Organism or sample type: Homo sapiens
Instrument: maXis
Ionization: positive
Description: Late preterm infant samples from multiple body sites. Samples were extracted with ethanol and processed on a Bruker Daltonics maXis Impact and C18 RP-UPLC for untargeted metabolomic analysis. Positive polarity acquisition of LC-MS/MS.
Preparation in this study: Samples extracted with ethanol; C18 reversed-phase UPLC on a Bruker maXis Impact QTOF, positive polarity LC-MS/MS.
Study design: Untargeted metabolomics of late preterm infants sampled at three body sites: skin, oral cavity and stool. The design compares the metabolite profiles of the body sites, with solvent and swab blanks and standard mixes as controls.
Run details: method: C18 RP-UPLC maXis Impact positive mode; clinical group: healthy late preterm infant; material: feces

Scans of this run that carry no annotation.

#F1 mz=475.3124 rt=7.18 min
peakList = {475.3123: 100, 473.3490: 98, 472.3055: 31, 472.8077: 24, 371.2137: 13, 105.0347: 6, 133.0880: 5, 121.1020: 4, 233.0729: 4}

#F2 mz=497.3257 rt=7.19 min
peakList = {497.3255: 100, 494.3139: 17, 494.8194: 14, 495.3132: 9, 433.1918: 7, 371.2160: 7, 149.0622: 6, 177.1128: 6, 133.0883: 5, 494.5818: 4, 166.0875: 4, 215.0228: 4, 277.0965: 4, 331.1664: 4, 407.0607: 3}

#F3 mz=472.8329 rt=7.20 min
peakList = {133.0894: 100, 207.0559: 67, 89.0613: 51, 261.1095: 47, 337.1128: 42, 105.0325: 40, 109.1043: 40, 371.2226: 40}

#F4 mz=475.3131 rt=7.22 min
peakList = {475.3120: 100, 473.3495: 33, 472.3031: 24, 472.8047: 16, 133.0894: 8, 473.3083: 6, 89.0602: 4, 215.0274: 4, 149.0631: 4, 197.0151: 3}

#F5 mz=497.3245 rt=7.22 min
peakList = {497.3249: 100, 494.3180: 12, 133.0879: 8, 494.8198: 8, 495.3223: 7, 89.0605: 6, 197.0151: 3, 331.1787: 3, 285.0656: 3, 177.1151: 3, 251.0797: 3, 494.2800: 3, 215.0248: 2, 166.0923: 2, 261.1163: 2}

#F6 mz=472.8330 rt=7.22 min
peakList = {89.0607: 100, 133.0864: 96, 85.1034: 73, 289.1656: 41, 215.0239: 40, 233.0781: 37, 107.0698: 35, 337.1085: 34}

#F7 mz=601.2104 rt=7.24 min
peakList = {601.2121: 100, 381.0981: 26, 233.0804: 19, 479.1762: 12, 133.0877: 6, 382.1027: 5, 407.0623: 4, 365.1420: 4, 177.1151: 3, 480.1787: 3, 234.0878: 2, 105.0350: 2, 261.1139: 2, 149.0625: 1, 415.2551: 1, 285.0640: 1, 381.0296: 1, 383.1023: 1, 599.3725: 1, 421.1277: 1, 481.1748: 1}

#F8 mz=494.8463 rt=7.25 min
peakList = {133.0864: 100, 177.1136: 82, 89.0608: 71, 71.0862: 41, 215.0263: 36, 149.0631: 35, 241.2182: 33, 493.3065: 31, 105.0342: 31, 493.2398: 27}

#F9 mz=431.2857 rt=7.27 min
peakList = {429.3233: 100, 431.2856: 19, 428.7787: 17, 428.2741: 16, 407.0578: 5, 197.0152: 4, 149.0614: 4}

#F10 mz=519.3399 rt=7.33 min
peakList = {519.3397: 100, 517.3773: 44, 516.3276: 10, 516.8354: 10, 133.0884: 7, 89.0610: 4, 375.2021: 2, 144.0782: 2, 134.0920: 2, 233.0721: 2, 221.1406: 2, 437.2316: 2}

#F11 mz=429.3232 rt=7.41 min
peakList = {429.3231: 100, 426.3577: 3, 85.0293: 3, 215.0253: 2, 277.0985: 2, 407.0584: 2, 149.0613: 2, 373.2371: 1, 197.0158: 1, 89.0599: 1, 406.2610: 1, 251.0829: 1, 285.0693: 1, 207.0570: 1, 427.3669: 1, 144.1023: 1, 161.0698: 1, 427.3009: 1, 163.0821: 1}

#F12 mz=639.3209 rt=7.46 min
peakList = {325.2024: 100, 337.1085: 69, 326.2057: 18, 338.1111: 15, 133.0878: 7, 89.0607: 4}

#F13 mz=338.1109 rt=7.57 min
peakList = {338.1117: 100, 251.0791: 28, 105.0351: 23, 277.0999: 23, 207.0558: 22, 321.1235: 22, 163.0301: 20, 215.0249: 20, 318.2098: 19, 149.0605: 19, 179.0030: 16, 233.0737: 16, 227.1109: 14, 145.0172: 14, 249.1194: 14, 275.1947: 12, 197.0150: 12}

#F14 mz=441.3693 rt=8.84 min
peakList = {441.3663: 100, 149.0969: 6, 439.5113: 5, 438.5043: 5, 149.1325: 4, 301.2519: 4, 121.0651: 3, 243.1759: 3, 161.0963: 3, 261.1841: 2, 135.1178: 2, 244.1763: 2, 177.1320: 2, 109.1007: 2, 179.1424: 2, 425.3483: 2, 271.2055: 2, 389.1685: 2}

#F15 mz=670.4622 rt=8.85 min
peakList = {670.4639: 100, 650.6191: 11, 337.1045: 7, 117.0913: 5, 365.1387: 5, 651.6113: 5}

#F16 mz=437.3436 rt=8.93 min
peakList = {437.3459: 100, 287.2407: 12, 233.1922: 8, 149.1335: 8, 235.1699: 7, 149.0974: 7, 175.1466: 7, 95.0850: 7, 423.3661: 6, 189.1654: 6, 161.1004: 6, 184.0743: 6, 135.1163: 5}

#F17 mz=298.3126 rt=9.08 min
peakList = {298.3116: 100, 71.0866: 4}

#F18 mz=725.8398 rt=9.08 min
peakList = {725.8398: 100, 175.1355: 10, 409.2708: 9, 337.1087: 9, 467.3115: 9, 679.4662: 8, 563.3809: 8, 438.2952: 7, 117.0907: 7, 525.3517: 7, 389.2562: 6, 496.8367: 6, 583.4004: 5, 621.4221: 5, 380.2487: 5, 429.2819: 5, 371.2466: 5, 505.3365: 5, 467.8232: 5, 447.2916: 4, 99.0822: 4, 723.5030: 4}

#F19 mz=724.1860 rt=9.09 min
peakList = {447.2931: 100, 117.0926: 91, 679.4690: 91, 438.7927: 87, 186.1259: 77, 380.2516: 76, 505.3383: 74, 438.2862: 72, 337.1069: 68, 467.3101: 64, 621.4216: 59, 175.1335: 58, 563.3851: 57, 409.7713: 55, 496.8365: 54, 409.2734: 52, 554.3788: 51, 389.2596: 48, 496.3395: 48, 468.3162: 46, 525.3540: 45, 99.0825: 43}

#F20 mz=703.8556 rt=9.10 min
peakList = {365.1384: 100, 184.0739: 35, 366.1426: 23, 117.0910: 19, 175.1342: 14, 700.4911: 12, 337.1062: 9, 87.0452: 8, 699.9927: 6, 700.9847: 6, 115.0764: 5, 701.5074: 5, 233.1826: 5, 99.0805: 4}

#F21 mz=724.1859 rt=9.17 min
peakList = {438.2878: 100, 496.3340: 97, 505.3358: 86, 389.2545: 84, 467.3072: 83, 175.1330: 82, 447.3007: 82, 380.2391: 66, 554.3774: 63, 563.3835: 63, 337.1042: 61, 679.4675: 59, 117.0907: 56, 409.2673: 54, 351.2255: 51, 186.1241: 50, 273.1911: 50, 438.7922: 45, 506.3416: 45, 554.8673: 42, 313.2017: 41, 371.2412: 40}

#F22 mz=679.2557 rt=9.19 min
peakList = {365.1383: 100, 337.1060: 48, 366.1398: 21, 338.1095: 9}

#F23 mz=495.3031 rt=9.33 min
peakList = {495.3019: 100, 494.5697: 96, 495.5708: 37, 494.4806: 4}

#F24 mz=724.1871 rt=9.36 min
peakList = {467.3127: 100, 117.0913: 96, 409.2714: 95, 438.2899: 94, 679.4569: 91, 496.3277: 85, 621.4205: 84, 447.3026: 83, 380.2481: 75, 525.3544: 74, 505.3419: 73, 563.3795: 63, 438.7960: 60, 525.8594: 50, 337.1043: 49, 409.7760: 47, 496.8273: 47, 175.1324: 44, 467.8214: 44, 233.1771: 43, 554.3751: 40, 331.2134: 40}

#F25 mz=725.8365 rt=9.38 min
peakList = {725.8377: 100, 723.3980: 8, 409.2711: 6, 117.0906: 5, 467.3128: 5, 186.1261: 5, 438.2942: 5, 679.4609: 4, 389.2527: 4, 175.1340: 4, 505.3370: 4, 447.2908: 4, 496.3267: 4, 525.3550: 3, 563.3763: 3, 680.4602: 3, 467.8110: 3, 380.2470: 3, 438.7985: 3, 621.4193: 2, 583.4014: 2, 554.8719: 2}

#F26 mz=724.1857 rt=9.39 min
peakList = {117.0915: 100, 467.3107: 88, 505.3376: 87, 563.3823: 87, 447.2998: 83, 525.3517: 81, 409.2680: 80, 438.2911: 74, 621.4183: 69, 679.4658: 66, 351.2276: 65, 186.1245: 62, 389.2538: 57, 409.7737: 55, 438.7893: 48, 467.8075: 47, 496.3349: 47, 380.2462: 45, 175.1335: 44, 157.1043: 42, 583.9007: 41, 680.4636: 40}

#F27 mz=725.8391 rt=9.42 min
peakList = {725.8371: 100, 447.2924: 8, 438.2881: 7, 496.3318: 7, 679.4634: 7, 621.4214: 6, 467.3091: 6, 505.3387: 6, 409.2654: 6, 563.3777: 6, 175.1363: 5, 409.7795: 5, 117.0923: 5, 389.2514: 5, 554.3719: 5, 467.8121: 4, 525.3580: 4, 380.2441: 4, 186.1255: 4, 313.2009: 4, 438.7884: 4, 233.1753: 3}

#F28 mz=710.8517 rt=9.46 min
peakList = {365.1377: 100, 366.1419: 33, 175.1329: 30, 117.0912: 28, 108.0867: 22, 137.1071: 18, 87.0456: 17, 262.2533: 16, 115.0756: 16, 233.1756: 15, 505.3428: 13, 157.1212: 12, 195.1490: 11, 99.0807: 11, 166.1296: 11, 679.4573: 11, 337.1111: 11, 621.4195: 11, 389.2548: 9, 563.3781: 8, 186.1231: 8, 447.2973: 8}

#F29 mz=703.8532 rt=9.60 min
peakList = {365.1382: 100, 117.0908: 19, 366.1407: 17, 175.1354: 17, 184.0754: 10, 115.0741: 10, 99.0812: 8, 337.1060: 7, 108.0857: 6, 87.0447: 6, 355.0706: 6, 157.1220: 5}

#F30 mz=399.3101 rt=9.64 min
peakList = {399.3115: 100, 115.9653: 14, 396.4623: 5, 147.1189: 4, 397.3027: 4}
